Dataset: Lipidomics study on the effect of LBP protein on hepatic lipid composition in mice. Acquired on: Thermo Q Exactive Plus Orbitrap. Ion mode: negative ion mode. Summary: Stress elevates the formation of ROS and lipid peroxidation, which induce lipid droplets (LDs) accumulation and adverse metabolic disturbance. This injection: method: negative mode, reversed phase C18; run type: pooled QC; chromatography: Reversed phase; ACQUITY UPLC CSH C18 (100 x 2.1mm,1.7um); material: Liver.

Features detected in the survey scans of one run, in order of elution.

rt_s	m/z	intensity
287	588.8355	1.0e5
287	502.2202	1.0e5
287	473.2661	9.2e4
287	790.5816	9.2e4
287	236.1036	8.0e4
287	522.1919	8.0e4
287	677.1349	7.9e4
287	647.4263	7.7e4
289	446.9030	7.7e5
289	514.8899	6.8e5
289	231.9298	6.8e5
289	440.8860	6.6e5
289	372.8991	3.9e5
289	582.8775	3.8e5
289	524.8455	3.6e5
289	536.1661	2.4e5
289	362.9386	2.3e5
289	517.1853	2.3e5
289	703.4534	2.0e5
289	402.8823	1.7e5
289	441.2041	1.5e5
289	349.2337	1.4e5
289	371.8985	1.4e5
289	439.8855	1.3e5
289	417.2216	1.2e5
289	482.8739	9.6e4
289	604.1537	9.4e4
289	729.4521	9.0e4
289	391.2221	8.8e4
289	536.8806	8.5e4
290	394.8882	9.6e5
290	456.8585	4.2e5
290	388.8713	3.5e5
290	462.8757	3.4e5
290	467.2032	2.1e5
290	598.8506	1.6e5
290	472.8306	1.5e5
290	427.1759	1.4e5
290	424.9088	1.3e5
290	336.8565	1.1e5
290	540.8175	1.1e5
290	451.3223	1.0e5
290	393.8912	9.8e4
290	666.8375	9.8e4
290	646.4231	9.6e4
290	608.8065	9.5e4
290	417.1475	8.3e4
293	550.8612	1.2e5
293	576.3407	1.1e5
294	508.3532	5.1e5
294	634.8213	9.6e4
310	368.8867	1.2e5
314	923.5011	5.6e5
314	492.3428	2.0e5
314	247.8080	1.8e5
314	945.4822	1.3e5
314	872.4892	7.8e4
316	804.5023	2.8e5
317	762.5304	3.2e5
317	493.3317	2.2e5
319	341.3037	3.6e5
323	494.3584	4.1e5
323	967.5664	1.2e5
324	655.4179	2.7e5
324	1059.5012	1.6e5
325	671.2925	4.9e5
325	839.4824	2.8e5
325	579.3576	1.9e5
325	543.3803	8.7e4
327	589.3864	2.5e5
331	762.5308	1.4e5
331	606.3782	1.2e5
331	635.3622	9.2e4
331	697.3075	8.6e4
331	553.4556	7.9e4
332	459.3240	2.2e5
336	436.8745	1.1e5
342	276.7973	1.1e5
342	374.9041	8.9e4
343	815.4833	2.9e5
343	322.9019	1.2e5
345	442.8914	9.4e4
346	572.8501	7.6e4
349	211.8809	1.1e5
349	634.4688	8.4e4
350	883.5485	8.4e4
352	653.4597	1.6e5
352	799.1368	8.8e4
353	590.4432	3.4e5
353	624.4210	2.6e5
353	588.4273	2.1e5
353	792.4853	1.2e5
353	546.4163	1.2e5
353	650.4366	9.9e4
353	800.1382	7.7e4
354	1001.4724	6.0e5
354	729.1736	2.2e5
354	995.4550	2.0e5
354	1063.4418	1.9e5
354	841.4968	1.8e5
354	216.3743	1.8e5
354	750.5303	1.8e5
354	1137.4445	1.7e5
354	965.4204	1.6e5
354	866.5377	1.4e5
354	1131.4276	1.2e5
354	435.8911	1.1e5
354	588.1668	1.1e5
354	216.6253	1.0e5
354	1101.3951	1.0e5
354	964.4138	9.9e4
354	985.4446	9.3e4
354	1033.4080	9.1e4
354	1199.4152	8.4e4
354	1007.4270	7.9e4
354	533.1396	7.9e4
354	216.3809	7.6e4
356	834.5459	4.7e5
356	1069.4590	3.6e5
356	818.5508	1.9e5
356	479.2209	1.5e5
356	489.2496	1.4e5
356	882.5455	1.4e5
356	923.4558	1.1e5
357	685.3075	9.7e4
357	603.4014	7.7e4
358	711.3235	2.3e5
358	536.3839	1.9e5
358	629.4171	1.5e5
358	619.3885	1.1e5
360	505.3291	2.2e5
361	431.2446	1.4e5
361	922.5966	1.3e5
361	836.5519	7.7e4
362	590.4429	4.0e5
364	593.4029	1.0e5
364	583.3741	9.5e4
365	673.3893	5.1e5
365	741.3766	2.2e5
365	859.4700	1.5e5
365	380.7114	1.3e5
365	809.3643	1.3e5
365	814.5194	1.1e5
365	656.8815	7.8e4
367	858.5456	2.1e5
367	877.3506	8.4e4
367	556.8773	8.1e4
368	254.9150	2.0e5
368	818.5506	1.2e5
368	948.6143	9.7e4
371	909.4854	5.0e5
371	977.4733	1.9e5
371	1045.4591	8.3e4
373	917.5358	2.2e5
373	694.4254	1.0e5
373	377.0830	7.6e4
375	452.9198	4.0e5
375	588.8944	2.1e5
375	479.3530	1.8e5
375	495.2180	1.5e5
375	519.2007	1.5e5
375	469.2185	1.5e5
375	443.2200	1.1e5
375	842.5490	1.1e5
375	902.5359	9.1e4
375	783.4652	8.5e4
375	664.4154	8.5e4
375	618.8478	8.3e4
375	301.5391	8.1e4
375	588.8341	7.8e4
375	430.9252	7.6e4
376	283.2622	5.6e5
376	520.9066	2.9e5
376	879.4972	2.5e5
376	470.1945	2.0e5
376	935.5011	1.6e5
376	538.1815	1.5e5
376	379.2661	1.4e5
376	901.5393	9.8e4
376	285.9065	9.2e4
376	229.8723	8.6e4
376	911.5613	8.5e4
376	606.1698	8.1e4
376	741.4670	8.0e4
376	236.1035	7.8e4
377	978.5899	9.8e5
377	248.9587	5.9e5
377	1029.5864	1.2e5
379	579.3868	4.0e5
379	647.3739	1.1e5
379	718.8514	9.0e4
380	309.2776	1.6e5
380	670.4293	1.2e5
381	953.4729	4.2e5
381	767.4821	2.8e5
381	1021.4593	2.5e5
381	947.4527	1.5e5
381	1015.4424	1.5e5
381	1089.4465	1.4e5
381	572.4322	1.4e5
